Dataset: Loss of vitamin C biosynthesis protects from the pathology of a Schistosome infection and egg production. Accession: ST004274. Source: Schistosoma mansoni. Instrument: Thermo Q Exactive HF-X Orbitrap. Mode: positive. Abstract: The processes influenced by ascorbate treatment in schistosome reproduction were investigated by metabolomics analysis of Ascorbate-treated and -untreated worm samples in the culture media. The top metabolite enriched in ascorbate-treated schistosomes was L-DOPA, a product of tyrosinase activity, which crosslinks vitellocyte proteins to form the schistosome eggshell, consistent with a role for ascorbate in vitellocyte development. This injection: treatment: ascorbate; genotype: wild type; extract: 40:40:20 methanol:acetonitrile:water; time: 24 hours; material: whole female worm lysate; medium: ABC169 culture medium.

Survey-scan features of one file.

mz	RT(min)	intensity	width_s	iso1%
225.401	0.14	2.8e3	5	-
300.469	0.45	1.8e3	16	-
225.395	0.63	4.3e3	35	-
83.049	1.10	2.7e6	6	-
568.456	1.10	2.5e6	7	-
369.182	1.10	2.4e6	7	-
119.085	1.10	2.4e6	10	-
247.226	1.10	2.3e6	5	-
227.200	1.10	2.1e6	3	-
101.060	1.10	2.1e6	12	-
151.148	1.10	1.8e6	6	-
255.195	1.10	1.8e6	5	-
149.132	1.10	1.7e6	10	-
106.073	1.10	1.6e6	8	-
129.091	1.10	1.4e6	16	-
265.106	1.10	1.4e6	11	-
318.190	1.10	1.4e6	11	-
237.112	1.10	1.3e6	9	-
159.116	1.10	1.3e6	8	-
83.085	1.10	1.3e6	11	-
163.075	1.10	1.2e6	11	-
199.169	1.10	1.0e6	10	-
267.159	1.10	1.0e6	9	-
82.065	1.10	9.7e5	10	-
383.196	1.10	6.9e5	6	-
181.122	1.12	2.8e6	9	-
135.116	1.12	2.7e6	9	-
440.357	1.12	2.6e6	12	-
490.263	1.12	2.4e6	10	-
752.515	1.12	2.4e6	8	-
286.201	1.12	2.4e6	9	-
197.117	1.12	2.4e6	9	-
237.184	1.12	2.3e6	10	-
250.190	1.12	2.3e6	11	-
191.179	1.12	2.3e6	6	-
634.450	1.12	2.3e6	7	-
253.179	1.12	2.2e6	7	-
213.148	1.12	2.2e6	10	-
358.222	1.12	2.2e6	8	-
652.498	1.12	2.2e6	9	-
